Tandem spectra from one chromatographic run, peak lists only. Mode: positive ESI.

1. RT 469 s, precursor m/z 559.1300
Peak	mass	INTENSITY
1	559.1303	100
2	301.0525	2
3	284.9983	2
4	503.3514	1
5	224.0541	1
6	358.0620	1
7	227.8630	1
8	506.4429	1
9	225.0405	1
10	415.2304	1
11	323.1323	1
12	97.0716	1

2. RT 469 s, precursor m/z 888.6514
Peak	mass	INTENSITY
1	888.6495	100
2	104.0761	41
3	184.0519	34
4	510.3886	30
5	482.3563	27
6	870.6495	9
7	511.3959	7
8	520.5033	7
9	701.6079	6
10	871.6453	5
11	572.3472	5
12	544.3086	5
13	492.3759	4
14	702.6116	4
15	483.3568	4
16	207.9796	4
17	886.6264	4
18	86.0619	3
19	518.4871	3
20	379.2523	3
21	464.3466	3
22	305.9720	2

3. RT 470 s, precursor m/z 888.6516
Peak	mass	INTENSITY
1	888.6516	100
2	104.0756	42
3	482.3571	33
4	510.3877	29
5	184.0523	21
6	870.6422	10
7	511.3937	8
8	483.3620	7
9	871.6446	6
10	701.6078	6
11	520.5072	5
12	702.6129	4
13	572.3393	4
14	521.5090	4
15	512.3958	3
16	185.0538	3
17	397.2365	3
18	544.3158	3
19	587.5469	3
20	886.6255	3
21	492.3774	3
22	464.3524	2

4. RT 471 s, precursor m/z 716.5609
Peak	mass	INTENSITY
1	325.2621	100
2	184.0524	84
3	326.2683	27
4	307.2881	19
5	392.2815	18
6	251.2218	13
7	97.0686	12
8	294.3050	10
9	135.0882	10
10	575.5327	10
11	233.2090	7
12	466.3321	6
13	393.2892	6
14	155.0833	6
15	399.1970	5
16	294.2680	5
17	149.1075	5
18	136.0949	5
19	716.5621	5
20	714.6137	4
21	383.2013	4
22	336.1712	4

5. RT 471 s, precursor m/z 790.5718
Peak	mass	INTENSITY
1	184.0518	100
2	731.5035	82
3	790.5791	50
4	732.5034	47
5	146.9565	32
6	607.5058	27
7	733.5047	25
8	585.5208	17
9	608.5110	15
10	586.5320	10
11	587.5425	9
12	735.5358	7
13	734.5098	6
14	86.0655	5
15	437.1836	5
16	406.3257	5
17	788.5865	4
18	609.5150	3
19	447.2823	3
20	127.1202	3
21	327.2173	3

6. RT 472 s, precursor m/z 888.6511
Peak	mass	INTENSITY
1	888.6519	100
2	104.0758	52
3	184.0524	34
4	510.3889	33
5	482.3581	30
6	511.3910	10
7	870.6412	9
8	483.3599	7
9	520.5036	7
10	544.3174	6
11	701.6045	6
12	886.6249	4
13	105.0804	4
14	572.3492	4
15	512.3967	4
16	368.0437	3
17	464.3491	3
18	702.6124	3
19	871.6365	3
20	86.0613	3
21	587.5510	3
22	500.4802	3

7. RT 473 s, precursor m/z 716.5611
Peak	mass	INTENSITY
1	325.2637	100
2	184.0526	73
3	326.2662	21
4	392.2859	17
5	307.2887	15
6	575.5360	13
7	294.3029	11
8	233.2115	9
9	251.2225	8
10	294.2708	7
11	399.2089	7
12	135.0908	7
13	716.5621	6
14	120.9998	5
15	576.5485	5
16	111.0495	5
17	577.5667	4
18	342.2101	4
19	308.2842	4
20	428.3869	4
21	159.0966	4
22	125.0688	3

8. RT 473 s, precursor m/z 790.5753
Peak	mass	INTENSITY
1	184.0518	100
2	731.5010	74
3	790.5751	41
4	732.5033	33
5	607.5094	27
6	146.9568	22
7	733.5107	19
8	608.5085	14
9	585.5182	12
10	86.0622	8
11	734.5062	8
12	128.1143	7
13	609.5217	7
14	185.0551	6
15	735.5377	5
16	788.6232	4
17	586.5275	4
18	787.6154	4
19	109.0344	4
20	124.9713	4
21	283.2263	3
22	437.1874	3

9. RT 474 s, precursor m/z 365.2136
Peak	mass	INTENSITY
1	251.0663	100
2	252.0723	37
3	253.0811	31
4	365.2136	19
5	350.1885	11
6	238.0578	9
7	235.0696	7
8	223.0699	3

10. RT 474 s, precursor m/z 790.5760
Peak	mass	INTENSITY
1	184.0509	100
2	731.4993	72
3	790.5794	42
4	732.5052	40
5	607.5085	28
6	146.9563	26
7	733.5130	18
8	585.5260	12
9	608.5129	11
10	586.5290	8
11	788.6553	7
12	128.1172	7
13	788.6057	6
14	734.5238	5
15	86.0630	5
16	594.5375	5
17	609.5168	4
18	169.1760	4
19	787.5450	4
20	735.5289	3
21	297.2521	3

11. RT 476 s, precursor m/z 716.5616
Peak	mass	INTENSITY
1	184.0514	100
2	325.2629	88
3	326.2704	16
4	392.2824	16
5	307.2910	11
6	294.3045	11
7	251.2235	10
8	575.5387	7
9	233.2097	6
10	135.0897	6
11	207.9801	5
12	312.3098	4
13	97.0676	4
14	355.1794	4
15	121.0746	3
16	124.9736	3
17	141.1005	3
18	155.0850	3
19	419.2254	3

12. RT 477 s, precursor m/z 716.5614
Peak	mass	INTENSITY
1	184.0523	100
2	325.2625	99
3	326.2675	28
4	355.1805	21
5	392.2864	15
6	251.2204	12
7	307.2885	11
8	294.2964	9
9	135.0890	7
10	111.0878	7
11	575.5457	7
12	357.1996	7
13	356.1848	6
14	109.0692	6
15	81.0348	6
16	233.2139	5
17	576.5522	5
18	253.1011	5
19	428.3669	5
20	234.2156	4
21	97.0691	4
22	252.2241	4

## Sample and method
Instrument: maXis
Study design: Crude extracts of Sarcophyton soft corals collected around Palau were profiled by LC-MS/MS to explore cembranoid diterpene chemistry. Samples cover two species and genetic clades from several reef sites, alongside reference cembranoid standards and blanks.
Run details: method: C18 reverse phase, ESI positive, maXis; run type: blank
Data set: Sarcophyton coral samples from Palau
Repository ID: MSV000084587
